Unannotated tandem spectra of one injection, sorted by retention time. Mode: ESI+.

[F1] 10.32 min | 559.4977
129.985|23; 133.095|18; 215.003|18; 371.190|17;
398.473|19; 444.205|18; 451.084|17; 455.017|20;
459.281|17; 480.867|17; 481.199|21; 519.252|22;
555.806|17; 557.435|100

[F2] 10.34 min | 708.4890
439.206|15; 440.212|17; 495.269|100; 496.270|34;
497.266|18; 551.330|91; 552.333|29; 553.333|11;
607.391|99; 607.490|10; 608.389|44; 609.404|14;
663.455|80; 664.453|51

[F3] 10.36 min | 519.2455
137.063|20; 163.071|24; 184.894|37; 195.907|24;
250.906|20; 270.306|21; 295.311|29; 357.141|21;
358.186|21; 361.204|21; 363.171|38; 415.258|22;
479.316|24; 517.370|100

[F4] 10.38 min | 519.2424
184.986|20; 186.998|19; 222.977|15; 307.110|15;
339.147|21; 357.145|15; 361.185|14; 364.184|17;
417.242|18; 435.016|19; 437.237|19; 516.467|14;
517.284|14; 517.372|100

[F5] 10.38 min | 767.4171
108.076|8; 154.986|10; 244.954|9; 343.113|9;
473.980|11; 519.248|13; 587.526|8; 606.391|8;
646.699|8; 685.437|100; 686.448|24; 687.442|35;
688.451|8; 744.892|10

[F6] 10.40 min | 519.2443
184.875|13; 187.004|15; 193.084|12; 207.884|12;
248.130|13; 306.292|12; 363.175|17; 406.087|13;
414.161|14; 440.321|12; 459.298|13; 516.906|15;
517.371|100; 517.486|19

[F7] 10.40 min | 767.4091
102.125|6; 108.087|7; 330.007|6; 570.744|5;
571.147|5; 635.728|5; 669.539|6; 677.166|8;
685.434|100; 686.435|32; 687.428|13; 720.494|7;
765.489|8; 765.539|6

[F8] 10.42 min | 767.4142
102.134|6; 104.989|4; 482.256|4; 502.575|4;
604.406|5; 604.484|4; 684.488|4; 685.433|100;
686.441|31; 687.436|13; 688.433|5; 703.414|4;
704.469|4; 727.503|5

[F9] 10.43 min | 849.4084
104.989|11; 186.135|10; 187.000|24; 190.161|12;
223.061|11; 357.168|11; 573.255|12; 608.068|10;
685.437|100; 686.439|66; 687.432|29; 688.447|12;
689.784|11; 704.453|11

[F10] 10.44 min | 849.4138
104.991|8; 186.997|10; 187.121|7; 276.263|6;
318.733|7; 519.252|6; 612.446|8; 650.642|6;
685.441|100; 685.785|9; 686.438|75; 686.506|9;
687.433|16; 704.460|6

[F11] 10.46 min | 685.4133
685.440|100; 685.636|1; 685.707|1; 685.741|1

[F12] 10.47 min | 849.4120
184.990|5; 186.993|13; 187.999|4; 271.984|4;
275.336|4; 294.005|4; 304.980|4; 377.335|4;
430.258|5; 587.568|4; 683.482|6; 685.437|100;
686.439|59; 687.441|13

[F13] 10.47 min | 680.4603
187.001|19; 268.999|18; 439.205|61; 440.205|18;
495.268|94; 496.275|73; 519.262|17; 551.334|98;
552.331|31; 607.393|100; 608.396|23; 663.464|55;
664.459|29; 677.461|16

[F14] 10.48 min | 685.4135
685.442|100

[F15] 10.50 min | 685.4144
497.275|99; 519.320|90; 552.341|100

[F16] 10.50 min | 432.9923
99.002|8; 104.992|60; 105.991|8; 106.997|7;
129.990|7; 184.893|9; 186.999|100; 188.002|13;
188.999|7; 191.050|9; 232.068|7; 269.002|33;
349.237|10; 431.395|9

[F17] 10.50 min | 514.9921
90.114|6; 104.992|45; 123.113|5; 184.975|8;
185.059|5; 185.898|6; 185.925|7; 186.999|100;
188.005|6; 189.006|8; 266.902|6; 266.989|5;
269.004|53; 270.004|6

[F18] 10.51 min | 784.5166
106.034|13; 107.074|13; 119.065|26; 122.006|13;
122.098|100; 123.105|13; 124.084|13; 187.002|12;
266.892|13; 269.002|40; 376.982|13; 522.002|13;
701.424|20; 702.430|12

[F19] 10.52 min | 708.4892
439.211|21; 440.215|5; 495.274|80; 496.275|30;
497.283|8; 551.338|84; 552.340|39; 553.346|7;
607.401|100; 608.403|46; 609.408|10; 663.465|75;
664.467|52; 665.470|9

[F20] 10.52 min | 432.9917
85.121|4; 104.993|70; 184.892|17; 185.889|8;
186.999|100; 187.999|5; 189.005|4; 189.052|6;
266.901|5; 269.004|22

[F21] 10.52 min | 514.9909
104.993|26; 184.891|20; 186.999|100; 188.000|7;
266.896|9; 269.003|51

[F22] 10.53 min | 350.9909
104.993|100; 184.892|15; 186.999|94; 188.002|6;
269.002|26

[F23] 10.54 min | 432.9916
104.993|71; 184.892|8; 186.999|100; 188.003|8;
269.004|19

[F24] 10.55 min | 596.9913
104.994|33; 105.997|4; 184.893|5; 186.999|100;
188.004|10; 266.894|9; 266.985|5; 269.003|95;
270.007|7; 271.012|4; 348.909|9; 433.013|7

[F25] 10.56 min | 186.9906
82.940|9; 104.992|100; 106.002|15; 123.015|7;
129.071|7; 146.096|7; 156.080|7; 159.094|20;
171.113|23; 172.107|8; 173.106|7; 174.119|12;
175.140|7; 185.116|9

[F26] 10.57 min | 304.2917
91.052|43; 92.074|10; 102.969|10; 118.838|12;
127.964|10; 132.094|10; 140.967|12; 156.105|9;
158.201|10; 184.898|17; 186.895|10; 212.241|100;
213.245|26; 274.170|10

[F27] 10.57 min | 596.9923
104.993|22; 187.000|100; 188.004|5; 266.896|8;
269.004|90; 270.004|8; 348.894|6

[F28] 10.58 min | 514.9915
104.993|37; 184.893|5; 186.999|100; 269.004|50;
270.009|5

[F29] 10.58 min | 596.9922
104.993|26; 186.999|100; 266.895|4; 269.004|96;
270.004|9; 348.899|5

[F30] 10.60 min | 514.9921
104.993|38; 186.999|100; 188.004|6; 269.004|49;
270.006|5

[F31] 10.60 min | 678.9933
104.993|10; 186.999|55; 188.003|4; 269.004|100;
270.006|9; 351.007|5; 433.009|10

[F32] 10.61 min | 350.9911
104.993|100; 186.999|83; 188.002|5; 269.004|21

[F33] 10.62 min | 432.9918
104.993|100; 105.995|5; 186.998|88; 188.002|5;
269.001|21

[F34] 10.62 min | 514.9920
104.993|33; 186.998|100; 188.001|5; 269.003|41;
270.005|5

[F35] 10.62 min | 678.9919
104.992|11; 186.998|45; 269.003|100; 270.006|7;
351.007|6; 433.009|11

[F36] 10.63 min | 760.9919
104.992|9; 186.998|45; 269.002|100; 270.004|6;
351.004|7; 433.011|17; 515.012|6

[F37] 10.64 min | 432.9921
104.992|100; 186.998|90; 188.001|5; 269.001|19

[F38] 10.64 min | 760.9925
104.991|6; 186.997|38; 269.002|100; 270.006|8;
351.002|9; 433.008|19; 515.007|5

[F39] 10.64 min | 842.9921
104.992|5; 186.998|34; 269.002|100; 270.005|10;
351.007|16; 433.009|31; 434.010|5; 515.010|17

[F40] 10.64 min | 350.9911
104.992|100; 184.888|4; 186.998|91; 187.999|5;
269.002|16

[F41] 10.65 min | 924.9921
186.998|19; 269.002|100; 270.007|7; 351.006|13;
433.006|45; 515.009|37; 516.015|6; 597.020|5

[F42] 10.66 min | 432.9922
104.992|96; 186.998|100; 188.002|5; 269.002|27

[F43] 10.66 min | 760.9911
104.992|5; 186.997|43; 269.002|100; 270.004|8;
351.006|7; 433.009|23; 515.014|9

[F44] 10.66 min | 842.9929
104.992|4; 186.998|25; 269.002|100; 270.006|7;
351.003|9; 433.008|34; 434.010|4; 515.009|14;
516.017|4

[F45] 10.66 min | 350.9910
104.992|100; 186.998|92; 188.000|6; 269.000|16

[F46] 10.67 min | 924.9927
186.999|17; 269.001|100; 270.006|7; 351.003|11;
433.008|47; 434.013|5; 515.010|26; 679.036|4

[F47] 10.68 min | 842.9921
104.992|5; 186.997|23; 269.001|100; 270.002|5;
351.003|7; 433.007|19; 515.011|8

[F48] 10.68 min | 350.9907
104.992|100; 105.995|5; 186.997|79; 269.002|13

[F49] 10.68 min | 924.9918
186.997|13; 269.001|100; 270.003|8; 348.902|4;
351.006|17; 433.008|36; 434.013|7; 435.019|8;
515.011|30; 516.013|8; 597.014|7

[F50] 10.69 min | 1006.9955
104.995|6; 186.999|10; 269.001|100; 270.005|10;
351.005|17; 430.890|5; 433.007|67; 434.018|6;
515.008|49; 516.014|5; 594.900|5; 597.016|15;
679.015|9; 680.029|5

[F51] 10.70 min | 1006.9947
186.995|26; 269.000|100; 270.002|13; 344.982|10;
351.001|23; 430.892|9; 433.007|74; 434.008|13;
515.005|77; 516.010|13; 597.007|7; 679.013|6;
680.020|7; 761.022|7

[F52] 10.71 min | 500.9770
104.992|59; 122.099|11; 172.978|11; 173.019|10;
186.995|100; 228.979|12; 254.982|14; 262.980|11;
266.878|11; 268.998|35; 270.012|11; 307.941|10;
330.000|10; 356.980|10

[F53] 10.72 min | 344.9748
104.991|100; 137.856|8; 151.873|7; 176.934|6;
180.979|7; 197.114|8; 198.993|10; 250.038|10;
256.156|7; 262.985|52; 264.986|6; 269.753|8;
280.992|6; 312.254|8

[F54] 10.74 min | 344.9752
104.990|100; 105.996|7; 110.101|7; 180.978|29;
181.985|7; 182.184|7; 198.987|10; 220.921|8;
245.932|8; 258.955|8; 260.956|18; 260.997|7;
262.983|44; 278.966|7

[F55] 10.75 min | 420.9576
104.991|26; 180.975|31; 256.965|100; 257.022|12;
257.965|19; 258.936|13; 262.984|23; 274.976|75;
275.973|19; 292.985|43; 312.947|12; 338.968|31;
356.980|30; 357.984|20

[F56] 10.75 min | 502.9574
104.992|63; 180.977|40; 256.967|50; 262.982|100;
274.975|62; 275.985|16; 278.968|15; 292.986|25;
338.968|100; 339.971|43; 342.958|14; 356.976|83;
357.984|25; 420.973|48

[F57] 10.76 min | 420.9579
71.037|12; 98.970|12; 104.989|48; 180.983|35;
198.987|33; 256.965|60; 257.969|14; 262.984|24;
274.972|100; 275.978|17; 292.983|48; 293.990|13;
338.970|61; 356.977|17

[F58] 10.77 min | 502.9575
104.991|13; 180.977|25; 186.993|16; 256.962|39;
262.982|48; 274.976|52; 275.977|12; 292.996|28;
338.968|100; 339.979|15; 342.961|16; 345.009|13;
356.977|29; 420.968|23

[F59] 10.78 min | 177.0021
86.988|10; 98.973|100; 99.980|10; 100.959|12;
115.948|10; 116.972|15; 116.987|14; 126.967|20;
131.058|15; 132.066|17; 132.950|11; 135.956|11;
152.968|13; 175.127|14

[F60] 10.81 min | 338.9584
91.043|16; 98.973|71; 116.988|18; 190.955|26;
198.914|15; 214.957|24; 224.944|15; 232.963|15;
234.962|15; 256.964|94; 274.942|25; 274.976|100;
292.990|48; 295.037|14

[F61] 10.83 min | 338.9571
98.973|70; 123.994|14; 131.929|12; 212.963|13;
233.899|17; 244.096|12; 256.967|100; 274.977|50;
275.009|22; 276.970|17; 278.886|12; 292.989|27;
296.912|13; 318.913|12

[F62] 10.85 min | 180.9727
98.973|100; 101.949|13; 108.965|13; 114.949|10;
116.985|25; 120.979|15; 122.018|11; 122.949|9;
131.008|12; 134.994|9; 140.957|10; 145.002|10;
174.877|9; 178.034|13

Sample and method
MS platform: impact
Preparation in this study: Sea surface water extracted on C18 or carbon solid phase; aerosol collected as sea spray; injections of 5-20 uL; reversed-phase LC on Bruker maXis Impact QTOF.
Material: sea spray aerosol
Extract: aerosol headspace collection
Method: injection 10 uL
Title: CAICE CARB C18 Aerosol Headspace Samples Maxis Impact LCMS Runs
